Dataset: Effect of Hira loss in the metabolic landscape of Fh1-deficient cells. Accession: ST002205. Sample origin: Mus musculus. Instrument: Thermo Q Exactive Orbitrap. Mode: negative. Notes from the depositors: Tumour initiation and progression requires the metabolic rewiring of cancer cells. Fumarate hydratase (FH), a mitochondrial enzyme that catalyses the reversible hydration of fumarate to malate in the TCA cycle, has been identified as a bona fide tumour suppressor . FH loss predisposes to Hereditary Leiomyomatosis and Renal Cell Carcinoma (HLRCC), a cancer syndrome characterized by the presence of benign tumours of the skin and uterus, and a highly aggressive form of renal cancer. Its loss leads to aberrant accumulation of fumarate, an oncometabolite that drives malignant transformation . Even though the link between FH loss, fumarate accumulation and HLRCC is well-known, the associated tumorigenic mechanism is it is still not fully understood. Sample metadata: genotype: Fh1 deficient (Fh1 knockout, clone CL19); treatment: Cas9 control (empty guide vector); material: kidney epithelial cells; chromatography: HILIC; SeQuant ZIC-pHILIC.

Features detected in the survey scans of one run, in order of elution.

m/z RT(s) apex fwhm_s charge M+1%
116.035 262 7.1e5 16 - -
74.025 262 3.6e5 20 - -
206.047 262 3.0e5 148 - -
386.183 262 2.4e5 52 - -
211.062 262 1.8e5 76 - -
125.901 262 1.3e5 17 - -
382.208 262 1.2e5 16 - -
262.145 262 1.0e5 134 - -
176.844 262 8.3e4 23 - -
330.172 262 7.2e4 108 - -
317.996 262 7.0e4 20 - -
104.035 263 1.9e5 15 - -
283.083 263 6.8e4 29 - -
98.025 264 2.9e5 140 - -
130.096 264 1.3e5 157 - -
146.041 264 9.2e4 15 - -
219.187 264 8.8e4 23 - -
169.124 264 6.6e4 168 - -
320.012 266 5.7e5 19 1 13
397.989 266 9.3e4 16 - -
123.971 266 7.6e4 12 - -
194.906 267 4.6e5 120 - -
137.025 267 1.8e5 27 - -
148.050 267 1.3e5 29 - -
267.074 267 1.1e5 13 - -
176.003 267 1.0e5 15 - -
283.069 269 7.9e4 13 - -
183.078 269 7.6e4 31 - -
366.000 271 2.6e5 17 1 17
272.884 271 1.0e5 41 - -
171.020 271 8.0e4 86 - -
102.038 271 6.7e4 126 - -
148.050 273 1.2e5 6 - -
140.011 273 1.0e5 38 - -
138.020 274 8.5e5 50 - -
80.965 274 3.2e5 71 - -
141.003 274 1.4e5 57 - -
222.765 274 1.1e5 38 - -
126.987 274 9.9e4 12 - -
166.047 274 9.0e4 161 - -
244.032 274 8.1e4 16 - -
180.813 274 7.8e4 37 - -
210.081 274 6.9e4 12 - -
323.009 275 4.5e5 14 1 16
319.077 275 4.0e5 13 - -
324.006 275 3.8e5 15 - -
116.929 275 2.0e5 123 - -
173.057 275 1.8e5 14 - -
149.044 275 1.5e5 10 - -
325.185 275 1.2e5 119 - -
172.001 275 1.1e5 69 - -
115.921 275 9.7e4 20 - -
173.082 275 9.1e4 31 - -
530.256 275 9.0e4 15 - -
282.994 275 8.1e4 17 - -
195.906 275 8.1e4 53 - -
381.977 275 7.8e4 15 - -
266.152 275 7.3e4 23 - -
329.125 275 7.1e4 97 - -
461.131 275 6.6e4 23 - -
444.200 276 4.0e5 24 1 25
359.133 276 2.8e5 17 - -
399.987 276 2.1e5 16 1 19
172.993 276 1.5e5 127 - -
178.816 276 1.5e5 81 - -
461.161 276 1.4e5 63 - -
219.099 276 1.4e5 23 - -
266.063 276 1.3e5 14 - -
337.088 276 1.1e5 15 - -
176.818 276 1.0e5 44 - -
284.268 276 8.1e4 70 - -
284.992 276 7.9e4 15 - -
125.900 276 7.2e4 15 - -
197.082 276 7.0e4 143 - -
277.109 276 7.0e4 30 - -
317.125 276 6.9e4 37 - -
255.030 276 6.7e4 12 - -
356.172 276 6.6e4 34 - -
203.068 277 8.1e5 15 1 10
136.992 277 6.4e5 134 - -
100.041 277 2.1e5 20 - -
312.973 277 1.8e5 90 - -
110.000 277 9.5e4 146 - -
188.037 277 9.3e4 20 - -
166.062 277 8.5e4 8 - -
110.976 277 8.2e4 43 - -
261.056 277 6.7e4 16 - -
184.062 278 5.5e5 184 - -
351.146 278 6.6e4 21 - -
463.128 280 7.9e4 25 - -
83.014 280 7.0e4 81 - -
121.051 281 4.3e5 12 - -
80.917 281 2.8e5 72 - -
411.091 281 1.6e5 102 - -
412.075 281 1.1e5 63 - -
225.025 282 7.7e4 12 - -
217.072 282 6.7e4 44 - -
256.095 284 1.5e5 21 - -
167.054 287 1.0e5 30 - -
176.057 287 7.3e4 20 - -
225.056 288 1.6e5 30 - -
219.187 288 9.1e4 13 - -
125.900 290 8.8e4 25 - -
392.127 291 9.1e4 18 - -
115.004 292 5.5e5 14 - -
225.065 292 2.0e5 16 - -
429.155 292 1.1e5 13 - -
414.171 294 7.2e5 15 1 23
222.099 294 7.4e4 15 - -
377.049 295 7.1e5 14 1 16
215.068 295 1.0e5 18 - -
455.026 295 7.9e4 11 - -
167.054 295 7.5e4 7 - -
625.260 296 1.2e5 15 - -
116.051 296 8.4e4 15 - -
239.060 298 2.1e5 94 - -
137.036 298 2.0e5 40 - -
234.158 298 1.6e5 206 - -
125.900 298 1.1e5 20 - -
93.019 302 7.9e4 154 - -
167.054 302 7.6e4 6 - -
226.084 302 6.8e4 21 - -
113.036 303 5.2e5 20 - -
330.991 303 2.6e5 16 - -
309.060 308 6.7e4 12 - -
180.034 310 4.0e5 16 - -
354.000 311 1.6e5 19 - -
233.078 313 1.9e5 26 - -
250.037 316 1.3e5 146 - -
146.083 317 2.0e5 19 - -
106.041 317 1.3e5 15 - -
167.054 317 9.1e4 14 - -
259.130 317 8.1e4 23 - -
125.900 318 1.1e5 11 - -
73.029 319 4.9e5 188 - -
225.100 319 9.3e4 16 - -
167.054 323 9.5e4 19 - -
110.072 323 9.1e4 167 - -
243.063 324 6.0e5 14 1 10
76.970 324 2.3e5 229 - -
166.062 324 9.4e4 52 - -
215.024 325 5.1e5 15 1 10
173.057 326 1.1e5 28 - -
355.099 328 1.4e5 92 - -
283.078 328 1.2e5 28 - -
292.017 328 9.7e4 44 - -
116.067 328 8.2e4 8 - -
326.962 328 6.7e4 21 - -
152.996 329 2.7e5 25 - -
290.038 332 3.2e5 22 - -
173.958 332 2.2e5 67 - -
174.955 332 1.6e5 53 - -
327.160 332 9.6e4 22 - -
343.139 332 6.7e4 17 - -
125.900 333 1.4e5 16 - -
314.141 333 7.6e4 27 - -
235.954 335 4.0e5 100 - -
208.935 335 2.1e5 26 - -
141.075 335 1.2e5 174 - -
138.020 336 8.8e5 69 - -
313.932 336 1.9e5 39 - -
296.074 336 1.7e5 14 - -
317.140 336 9.8e4 23 - -
143.046 336 8.1e4 15 - -
232.925 337 3.5e5 50 - -
144.067 337 1.3e5 39 - -
117.069 337 9.8e4 21 - -
124.117 337 7.0e4 16 - -
271.083 337 6.8e4 30 - -
343.064 338 5.4e5 49 - -
206.067 338 3.1e5 26 - -
116.068 338 1.6e5 16 - -
382.208 338 1.2e5 19 - -
132.868 338 9.7e4 22 - -
111.045 338 9.0e4 159 - -
169.066 338 7.2e4 91 - -
310.903 338 7.1e4 37 - -
123.116 339 2.6e5 20 - -
125.900 339 1.1e5 23 - -
390.951 339 7.2e4 85 - -
118.051 340 2.8e5 143 - -
342.135 340 2.2e5 29 - -
144.030 340 1.7e5 28 - -
219.165 340 9.5e4 91 - -
210.932 340 9.2e4 23 - -
154.948 343 4.2e5 58 - -
80.965 343 3.1e5 36 - -
189.132 343 1.0e5 99 - -
126.020 343 1.0e5 43 - -
124.127 343 6.6e4 16 - -
298.088 344 1.8e5 17 - -
167.054 344 9.9e4 7 - -
344.065 344 8.9e4 35 - -
219.186 344 7.7e4 12 - -
377.143 345 3.9e5 98 - -
171.078 345 1.3e5 43 - -
242.081 345 1.0e5 23 - -
256.087 346 1.4e5 161 - -
93.009 346 9.6e4 105 - -
201.077 350 3.0e5 195 - -
